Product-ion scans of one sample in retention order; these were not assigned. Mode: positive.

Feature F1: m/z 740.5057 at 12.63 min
above 50% of base peak: 67.0527 125.0195 266.1059 598.4572 694.4990 697.5524 740.5070. 15-50%: 105.0683 151.0771 299.1814 337.2667 387.2063 541.4246 563.3738 655.5065 656.4469 695.5668 696.5795.

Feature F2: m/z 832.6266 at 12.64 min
above 50% of base peak: 832.6243. below 15%: 193.2211 365.1164 407.2372 495.3069 587.4800 696.5156 712.5447.

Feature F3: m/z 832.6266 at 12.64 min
above 50% of base peak: 832.6262. below 15%: 113.0184 391.2898 418.3633 481.2929 495.3216 521.3344 639.4880 671.5768 790.5446.

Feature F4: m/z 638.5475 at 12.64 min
above 50% of base peak: 638.5496. below 15%: 215.1417 282.2782 282.2959 367.2575 526.3815 539.3475 595.4862 621.5417.

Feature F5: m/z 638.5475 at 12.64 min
above 50% of base peak: 286.2115 638.5438. 15-50%: 95.0850 140.0477 286.1785. below 15%: 298.2140.

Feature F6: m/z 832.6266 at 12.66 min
above 50% of base peak: 832.6262. below 15%: 165.0888 404.3452 519.4113 654.6019 674.4894 818.6331 822.7436.

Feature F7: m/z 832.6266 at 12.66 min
above 50% of base peak: 832.6252. below 15%: 155.0311 185.0399 202.0432 316.1570 332.1517 402.2775 404.3507 465.3651 483.3441 636.4343 652.5706 653.5565 669.8934 775.5341 777.5507 788.4907.

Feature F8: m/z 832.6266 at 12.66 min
above 50% of base peak: 832.6230. 15-50%: 84.0200 112.0142 157.0446 185.0395 307.2863 404.3433 417.3044 418.3645. below 15%: 81.0716 201.0328 271.1341 298.1269 447.2748 494.3061 650.4648 671.5774 816.6250.

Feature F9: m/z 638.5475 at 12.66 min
above 50% of base peak: 638.5476. 15-50%: 111.0797 203.1407 230.1618 271.1679 355.2627. below 15%: 107.0829 542.3828 620.5443 621.5351.

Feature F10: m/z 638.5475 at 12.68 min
above 50% of base peak: 638.5474. below 15%: 264.2784 474.3955 549.5667.

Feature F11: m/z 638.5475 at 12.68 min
above 50% of base peak: 638.5487. 15-50%: 56.0494 282.2799. below 15%: 93.0675 222.1127 225.1544 357.1653 383.2982.

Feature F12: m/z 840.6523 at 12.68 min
above 50% of base peak: 840.6512. below 15%: 362.2547 375.1624 685.4562 794.5060.

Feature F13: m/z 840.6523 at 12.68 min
above 50% of base peak: 840.6501. below 15%: 147.1165 244.1416 320.2587 349.2713 357.2178 476.2367 660.5788 767.5490.

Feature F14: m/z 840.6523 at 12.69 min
above 50% of base peak: 840.6508. 15-50%: 502.3337. below 15%: 201.0322 355.1820 364.1919 470.2963 471.1692 484.3245 503.3275 506.3184 586.3853 641.4332 660.5883 661.5937 678.5930 679.6071 743.5898 839.0613.

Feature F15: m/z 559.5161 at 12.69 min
above 50% of base peak: 559.5162. below 15%: 96.3114.

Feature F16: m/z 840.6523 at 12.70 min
above 50% of base peak: 840.6517. below 15%: 406.2669 502.3380 654.5052 698.5157 736.4337.

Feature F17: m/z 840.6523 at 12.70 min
above 50% of base peak: 840.6530. below 15%: 135.1158 299.1450 502.3298 531.2567 601.4814 660.5833 661.5914 693.5303 798.9674.

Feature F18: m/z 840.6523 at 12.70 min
above 50% of base peak: 840.6517. below 15%: 122.0223 206.0792 211.1128 470.3022 502.3305 503.3358 504.3445 513.3245 530.3195 532.4025 661.5910 663.4077 680.6030.

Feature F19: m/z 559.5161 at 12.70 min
above 50% of base peak: 559.5170. below 15%: 559.3580 559.4622 559.8235.

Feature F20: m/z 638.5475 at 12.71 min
above 50% of base peak: 638.5477. below 15%: 119.0849 596.8176 623.6066.

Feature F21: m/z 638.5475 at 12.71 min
above 50% of base peak: 638.5527. 15-50%: 260.1255. below 15%: 153.1289 365.2849 621.5397.

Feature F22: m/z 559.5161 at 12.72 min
above 50% of base peak: 559.5170. below 15%: 559.4707 559.7479.

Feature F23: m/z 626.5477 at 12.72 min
above 50% of base peak: 626.5466. below 15%: 311.2578 355.2837 620.4918.

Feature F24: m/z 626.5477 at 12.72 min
above 50% of base peak: 626.5501. 15-50%: 136.0648 190.1195. below 15%: 95.0852 199.1150 227.1752 253.1939 255.2105 608.5272.

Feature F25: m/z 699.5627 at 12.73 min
above 50% of base peak: 699.5639. below 15%: 335.1804 389.2703 390.2836 659.3088 674.4868 696.4881.

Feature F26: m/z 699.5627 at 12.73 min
above 50% of base peak: 389.2774 699.5624. 15-50%: 390.2780 417.3145. below 15%: 83.0854 110.0824 147.1154 179.0389 295.1504 303.1248 373.2641 404.2416 406.2881 421.2088 655.5461 656.5500 684.5533 685.5449.

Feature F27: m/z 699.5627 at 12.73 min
above 50% of base peak: 310.3072 389.2809 699.5605. 15-50%: 390.2819 391.2733 403.2888 404.2939 553.5018 683.5626. below 15%: 217.1937 389.6857 417.3105.

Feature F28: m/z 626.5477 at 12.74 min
above 50% of base peak: 626.5470. below 15%: 72.9334 74.0586 273.2209 610.5834.

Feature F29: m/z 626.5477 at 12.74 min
above 50% of base peak: 626.5452. 15-50%: 60.0437. below 15%: 136.0463 171.1127 192.1356 247.1921 266.2793 300.2919 318.2735 318.3209 393.2747 583.3925.

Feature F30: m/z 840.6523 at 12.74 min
above 50% of base peak: 840.6542. below 15%: 251.1806 544.3687 566.3792 773.5353 798.4952.

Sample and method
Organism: Tunicata
Instrument: 6545 Q-TOF LC/MS
Preparation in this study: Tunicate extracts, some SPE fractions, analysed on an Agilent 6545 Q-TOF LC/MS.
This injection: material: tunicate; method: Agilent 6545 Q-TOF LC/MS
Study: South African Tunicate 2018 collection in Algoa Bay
